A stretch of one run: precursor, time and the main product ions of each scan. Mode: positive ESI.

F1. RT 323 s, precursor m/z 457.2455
156.163:19 157.131:14 357.187:18 372.169:38 373.086:29 377.162:15 397.092:91 398.105:24 399.235:100 400.076:20 412.915:23 415.314:20 421.209:28 422.005:14 425.332:30 427.180:16 438.473:20 439.353:63 440.270:23 448.090:17 449.324:20 457.239:65

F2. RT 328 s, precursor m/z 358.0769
210.037:67 226.069:1 322.101:47 358.077:100

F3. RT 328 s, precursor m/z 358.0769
210.074:5 265.201:1 266.176:1 298.195:1 313.371:2 322.061:100 323.101:8 339.357:4 340.302:4 341.174:4

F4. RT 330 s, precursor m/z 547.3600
237.230:4 243.299:3 293.287:3 371.167:5 397.405:4 431.229:4 467.252:3 473.501:4 487.293:46 488.339:19 489.159:20 503.059:6 503.960:3 511.072:6 511.981:3 515.676:3 517.565:3 528.410:7 529.449:64 530.374:100 538.363:9 538.983:3

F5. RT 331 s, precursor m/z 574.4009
140.013:67 149.016:76 239.781:67 255.884:95 268.075:68 322.652:67 343.955:64 360.393:90 371.162:100 395.771:76 415.855:86 416.190:74 487.072:77 490.696:69

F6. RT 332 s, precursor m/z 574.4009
371.095:9 448.312:9 453.165:8 488.315:17 489.185:11 490.203:8 513.489:13 514.284:28 515.351:17 516.283:16 517.304:16 518.262:9 530.353:11 531.559:13 538.204:14 539.195:18 541.566:8 555.642:13 556.364:35 557.251:100 564.948:20 565.874:35

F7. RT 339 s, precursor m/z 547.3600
219.187:4 237.268:10 291.287:3 444.240:4 473.480:3 475.205:9 487.063:61 488.268:17 489.145:15 491.120:5 503.341:4 504.381:4 509.242:5 511.190:6 514.289:3 515.261:3 519.187:4 528.430:10 529.346:96 530.306:100 538.258:27 538.957:8

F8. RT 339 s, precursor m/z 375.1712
263.047:47 319.109:100 375.172:60

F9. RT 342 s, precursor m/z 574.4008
366.733:6 377.234:8 411.684:7 415.297:6 448.169:16 451.506:12 486.333:9 488.474:23 489.300:7 499.365:8 514.404:22 515.314:21 516.278:24 517.296:24 518.352:16 520.490:10 530.235:7 530.993:6 539.252:9 556.306:92 557.429:100 565.603:34

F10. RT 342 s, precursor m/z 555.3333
177.147:11 255.147:13 359.166:18 387.068:22 415.262:12 465.369:10 483.114:14 487.158:41 494.392:12 495.218:57 497.220:80 499.154:23 511.749:11 512.858:15 523.273:34 527.148:11 533.041:19 536.635:16 537.417:100 538.340:34 546.896:52 548.969:23

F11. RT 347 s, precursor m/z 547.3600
137.162:2 177.111:2 237.087:6 352.895:2 403.263:2 406.159:3 473.217:3 475.090:10 485.285:2 487.233:34 488.197:15 489.186:5 490.206:3 491.025:4 507.186:2 511.390:4 512.320:5 515.264:3 529.297:49 530.391:52 538.164:100 538.903:25

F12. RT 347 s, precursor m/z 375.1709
263.047:48 319.109:100 375.172:61

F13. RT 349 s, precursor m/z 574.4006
133.059:3 335.960:3 386.198:3 416.399:3 419.220:3 456.467:3 488.349:15 506.526:4 514.117:5 515.116:7 516.301:4 530.373:7 538.308:5 540.948:3 542.222:3 550.767:3 553.245:5 555.867:9 556.495:100 557.447:54 565.148:7 566.593:3

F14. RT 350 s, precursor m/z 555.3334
229.254:26 273.216:25 277.058:14 279.348:18 314.964:16 377.100:19 415.192:41 467.262:18 473.947:30 483.230:42 487.332:65 495.210:56 497.368:62 499.027:30 500.199:19 509.423:16 523.347:15 527.516:24 537.342:100 538.340:67 545.839:33 546.832:83

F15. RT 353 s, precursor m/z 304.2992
91.045:20 212.245:100 230.202:2 243.059:2 244.139:2 257.225:3 262.156:3 267.226:7 268.307:5 285.178:53 286.157:45 286.804:3

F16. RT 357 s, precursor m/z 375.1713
263.047:47 319.109:100 375.172:62

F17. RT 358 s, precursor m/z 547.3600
272.179:4 309.237:3 319.391:5 327.268:4 364.344:4 382.210:3 403.253:7 407.365:6 431.432:15 432.176:4 475.359:5 487.266:100 488.347:28 489.209:10 491.350:7 511.380:4 512.337:5 528.453:4 529.376:83 530.352:83 538.348:33 538.949:9

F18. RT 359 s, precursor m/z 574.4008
332.261:17 404.218:13 413.401:10 442.132:14 444.300:11 481.389:12 487.145:53 488.272:100 489.133:15 506.214:23 515.434:30 516.278:10 529.121:13 538.406:19 539.377:14 542.480:22 544.756:20 556.466:66 557.526:22 564.349:13 565.425:12 566.460:16

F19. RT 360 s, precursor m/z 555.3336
328.202:23 333.182:40 349.162:27 372.118:19 373.400:31 386.432:41 400.245:19 430.239:25 433.337:24 455.343:24 457.234:20 465.480:53 487.369:31 495.336:76 498.260:29 499.259:41 513.071:24 523.214:20 531.246:24 537.249:100 538.359:32 547.099:38

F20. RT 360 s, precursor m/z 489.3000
121.065:4 133.086:9 134.090:5 158.917:2 165.090:5 263.037:3 277.211:3 278.220:9 319.109:5 320.113:10 321.116:11 359.204:4 360.208:6 371.173:2 375.172:10 376.176:56 377.178:100 379.726:2 433.094:10 433.241:17 470.780:3

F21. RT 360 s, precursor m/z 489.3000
375.116:2 376.135:9 377.128:13 431.341:7 432.276:47 433.177:100 471.274:13 472.266:17

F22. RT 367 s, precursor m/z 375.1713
263.047:52 264.050:2 319.109:100 320.113:6 375.172:64

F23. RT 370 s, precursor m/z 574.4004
262.153:3 293.154:5 298.310:3 341.356:9 349.325:10 371.163:3 431.251:20 432.222:9 435.499:5 461.396:20 480.994:12 486.012:10 487.061:18 488.220:100 496.271:5 499.339:5 514.124:4 515.261:10 516.275:4 536.020:17 542.191:19 556.493:14

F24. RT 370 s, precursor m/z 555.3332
161.193:6 295.999:7 335.123:11 354.368:8 381.029:8 423.022:7 448.250:5 449.090:6 481.311:12 483.015:19 483.655:16 487.271:39 488.527:100 489.336:6 490.289:16 497.175:8 519.349:9 523.233:6 537.166:24 538.291:8 546.930:30 547.676:13

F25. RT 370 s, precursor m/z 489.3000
95.926:5 151.142:7 237.207:6 237.937:6 320.113:12 321.115:10 349.358:5 352.097:7 375.172:11 376.175:68 377.178:100 433.097:29 433.239:16 434.169:7

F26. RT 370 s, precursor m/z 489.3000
375.236:1 376.138:8 377.147:12 431.310:4 432.253:34 433.196:100

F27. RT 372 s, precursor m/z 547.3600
163.207:3 217.002:3 237.212:4 257.070:11 292.170:4 339.245:4 364.399:3 379.316:3 431.165:4 475.174:3 485.046:3 487.186:100 488.294:22 490.123:18 491.232:32 503.517:3 526.423:6 529.420:59 530.245:62 530.877:7 537.820:6 539.026:5

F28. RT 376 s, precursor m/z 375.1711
263.047:46 319.109:100 375.172:56

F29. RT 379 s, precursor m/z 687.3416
175.037:2 189.086:2 227.076:2 241.068:1 245.111:4 275.124:1 301.094:2 331.109:58 357.118:3 371.247:2 387.170:57 401.175:100 402.013:1 630.454:1 631.276:37 669.445:7 670.569:4

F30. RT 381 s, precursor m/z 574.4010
336.073:2 449.300:2 459.172:2 472.518:2 481.162:3 488.893:2 490.229:1 514.148:3 515.160:7 516.303:7 517.324:5 519.189:4 531.172:1 533.055:1 538.171:1 538.983:4 542.392:2 555.553:2 556.501:8 557.357:8 565.535:100 566.551:9

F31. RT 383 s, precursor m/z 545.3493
184.060:49 185.171:12 306.960:48 345.127:18 357.208:6 385.242:7 388.464:9 419.253:36 431.291:7 433.262:37 460.146:8 485.124:39 486.268:21 487.260:35 489.275:23 504.034:12 509.224:20 526.385:21 527.342:100 528.347:29 536.329:11 537.143:15

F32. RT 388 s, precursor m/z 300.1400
111.146:8 144.030:7 155.968:11 157.137:17 164.182:9 170.176:22 190.112:8 201.031:8 212.174:18 240.087:44 241.102:17 245.055:14 246.074:7 254.132:16 256.281:20 259.214:13 264.252:73 265.080:13 281.208:24 282.285:85 283.285:100 284.245:11

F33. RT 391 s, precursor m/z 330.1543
103.081:2 115.099:2 148.106:2 186.062:15 187.106:10 188.184:4 189.133:2 207.219:4 238.277:3 258.097:3 268.251:100 269.265:31 270.228:27 271.046:3 272.217:3 273.229:3 274.152:5 288.151:2 293.989:2 311.202:5 312.242:12 313.279:8

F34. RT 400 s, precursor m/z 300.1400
124.028:4 137.153:6 171.073:4 179.229:4 199.125:10 211.216:8 226.222:7 234.291:4 239.235:7 239.976:12 241.209:9 242.126:3 243.153:6 254.144:11 264.228:19 265.091:4 268.157:3 272.071:5 281.314:6 282.223:100 283.310:36 285.238:20

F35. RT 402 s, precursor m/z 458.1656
253.080:15 279.095:2 354.127:100 422.190:3 458.167:24

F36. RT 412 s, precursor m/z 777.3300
167.095:25 357.105:7 517.284:4 592.460:11 627.662:5 647.272:6 651.342:8 683.423:5 692.036:10 692.940:5 697.217:6 714.156:5 717.250:21 718.553:7 719.288:51 733.095:6 741.263:11 745.602:4 747.838:7 759.230:27 760.454:100 768.665:8

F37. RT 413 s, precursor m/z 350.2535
89.045:1 115.076:4 133.094:2 143.035:6 144.125:6 171.081:100 189.160:1 195.166:3 196.159:1 218.112:90 226.231:1 315.248:2 332.279:7 333.265:17

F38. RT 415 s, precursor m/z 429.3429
197.116:2 201.068:3 219.175:3 283.125:2 317.359:3 318.903:9 327.083:3 341.024:8 342.088:3 355.232:2 359.136:4 369.201:6 370.268:3 371.254:100 372.052:4 373.146:4 393.340:2 397.424:3 410.439:3 411.364:18 412.339:3 420.882:3

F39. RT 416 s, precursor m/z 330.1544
145.034:21 186.135:49 187.057:15 207.229:17 238.205:9 254.292:9 255.231:9 256.222:8 258.106:21 268.280:60 269.234:33 270.166:86 270.982:10 272.222:8 273.072:10 274.118:15 281.309:20 294.975:9 298.111:11 311.140:32 312.207:100 313.165:35

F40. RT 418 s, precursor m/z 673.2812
198.992:6 239.047:1 275.023:2 331.086:17 349.096:2 387.148:20 449.032:2 505.094:23 561.156:100 617.219:69 673.280:14

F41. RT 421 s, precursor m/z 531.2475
95.085:1 109.101:1 113.000:2 127.016:3 165.031:8 177.031:1 179.047:2 195.042:100 209.058:1 211.206:2 321.050:74 405.240:83 406.245:2

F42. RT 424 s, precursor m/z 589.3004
420.363:14 473.163:12 481.701:10 483.846:10 485.477:15 503.784:19 520.310:16 526.289:12 528.535:14 529.291:76 530.443:39 531.284:62 544.440:11 546.490:19 551.114:30 553.050:41 555.993:12 557.550:29 570.653:27 571.561:73 572.359:21 589.298:100

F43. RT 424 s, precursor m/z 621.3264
103.067:1 127.015:15 184.074:6 197.057:2 227.068:29 271.272:1 281.248:7 311.258:30 321.126:1 353.075:4 403.882:1 425.231:2 426.227:2 427.228:4 432.898:1 437.266:100 464.928:1 511.948:1 561.169:1 565.212:2 571.742:1

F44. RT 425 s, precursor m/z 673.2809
198.992:6 239.046:1 275.023:1 331.086:16 349.097:2 387.148:21 449.032:1 505.094:22 561.156:100 617.219:67 673.285:14

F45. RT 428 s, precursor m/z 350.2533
115.057:1 115.094:15 117.073:4 133.104:6 135.084:3 143.089:16 144.120:2 171.120:100 218.157:8 235.206:4 333.279:3 350.254:9

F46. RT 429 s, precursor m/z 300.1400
168.024:5 199.193:13 201.062:4 212.177:4 228.251:100 239.224:2 241.126:7 245.286:2 253.136:4 255.233:3 258.809:9 264.262:14 265.323:3 267.267:9 268.336:9 269.219:3 271.281:13 272.155:2 281.247:7 282.212:47 283.160:79 285.282:6

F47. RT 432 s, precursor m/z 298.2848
242.248:32 243.252:4 298.285:100

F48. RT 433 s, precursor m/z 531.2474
95.085:2 109.101:1 113.000:2 127.016:3 165.031:8 177.032:1 179.047:2 195.042:100 196.045:2 209.058:2 211.206:1 321.050:77 322.054:2 405.241:82 406.244:5 531.249:2

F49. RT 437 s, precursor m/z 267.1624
109.120:17 113.124:9 123.164:19 130.138:10 135.140:3 137.120:8 155.133:4 159.150:3 169.097:29 176.102:21 177.153:19 185.137:6 191.223:4 194.173:3 197.230:6 207.193:9 208.991:15 211.178:14 221.255:11 231.213:19 235.191:5 249.304:100

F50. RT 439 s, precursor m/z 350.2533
115.035:3 143.058:6 144.069:6 171.083:100 189.070:1 218.093:86 226.131:6 266.174:1 315.254:1 332.221:8 333.246:11

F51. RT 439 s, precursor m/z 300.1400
242.248:10 243.251:62 244.254:6 300.145:100

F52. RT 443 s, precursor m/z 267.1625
121.041:7 123.142:13 129.136:9 130.056:5 137.164:14 151.198:7 154.936:6 165.130:7 167.208:12 171.171:7 176.162:16 177.180:18 179.086:5 183.064:5 203.010:7 206.922:10 225.195:9 231.252:5 235.191:5 248.311:6 249.184:100 250.137:8

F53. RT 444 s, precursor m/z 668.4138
127.015:16 128.022:11 179.047:2 184.074:4 189.031:4 190.037:2 198.063:2 212.248:23 227.067:4 228.074:35 241.252:3 242.258:92 245.094:16 246.100:13 302.161:2 367.260:3 368.266:100 401.209:4 402.215:29 528.221:2 542.407:94 553.374:2

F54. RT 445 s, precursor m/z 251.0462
85.112:9 121.084:10 123.156:36 135.082:9 150.045:8 160.850:5 166.172:8 167.158:8 175.192:6 177.019:6 179.172:5 181.058:8 191.082:27 193.090:13 195.200:6 204.111:6 205.162:18 209.202:12 219.164:11 223.052:9 232.266:6 233.192:100

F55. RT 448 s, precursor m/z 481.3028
155.118:15 227.253:7 253.178:15 285.192:6 365.159:6 383.272:11 421.118:58 422.190:12 423.242:29 425.182:31 435.373:14 445.410:22 446.229:8 448.362:39 449.316:32 452.543:6 462.171:16 463.347:100 464.354:60 472.132:7 472.764:7 481.296:68

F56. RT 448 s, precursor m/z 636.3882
165.031:2 166.037:1 184.074:3 195.042:18 196.048:36 246.100:2 335.234:5 336.240:100 384.072:1 440.134:42 441.139:2 496.197:32 497.201:2 580.327:1 636.385:1

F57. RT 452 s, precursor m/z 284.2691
74.062:100 75.090:4 211.126:2 228.206:22 267.080:11

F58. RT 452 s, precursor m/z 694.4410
115.115:4 115.955:5 184.073:49 192.885:5 196.046:8 203.111:6 205.087:7 239.225:4 239.241:5 336.240:100 357.194:6 404.847:6 440.132:24 496.195:35 514.772:5 519.736:5 580.330:6 605.235:5 636.390:9 646.334:15

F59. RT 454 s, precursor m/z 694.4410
184.048:1 336.322:2 466.972:4 574.337:2 578.818:1 591.095:3 609.085:3 609.938:1 634.334:3 635.424:6 636.351:100 637.341:1 658.224:4 676.424:6 677.503:8

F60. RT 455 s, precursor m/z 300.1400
69.090:4 90.002:100 97.131:7 120.088:4 132.167:4 150.179:9 166.102:10 177.206:5 200.194:6 217.261:6 236.178:4 240.151:11 241.066:29 242.099:19 243.225:17 254.228:19 258.990:4 268.257:38 272.152:6 282.186:68 283.085:38 283.694:4

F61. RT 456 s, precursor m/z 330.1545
101.079:8 145.175:6 147.875:4 180.134:4 186.006:20 207.167:6 211.263:7 227.245:4 232.141:3 246.211:4 254.297:13 256.264:4 258.097:8 269.227:9 272.076:6 273.088:5 274.259:6 281.294:10 311.180:11 312.305:16 313.277:7 330.151:100

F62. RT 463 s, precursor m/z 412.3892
119.863:4 146.933:4 160.010:4 205.112:4 207.779:4 301.141:25 327.077:31 328.081:100 329.253:4 331.233:5 331.674:5 332.148:4 360.100:4 369.119:6 370.127:47 374.278:6 374.302:8

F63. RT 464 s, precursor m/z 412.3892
202.218:5 227.168:5 269.107:22 301.136:20 326.960:9 327.963:5 351.116:4 352.118:30 353.100:19 354.316:39 355.196:5 369.184:24 370.066:100 371.101:15 374.210:11 376.164:8 377.219:5 394.116:23 395.313:52 396.357:5 398.100:5 404.020:6

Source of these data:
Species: Homo sapiens
MS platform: LTQ Velos ETD
Method: lipidomics LC-MS/MS positive mode
Clinical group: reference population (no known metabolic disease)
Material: cerebrospinal fluid
Title: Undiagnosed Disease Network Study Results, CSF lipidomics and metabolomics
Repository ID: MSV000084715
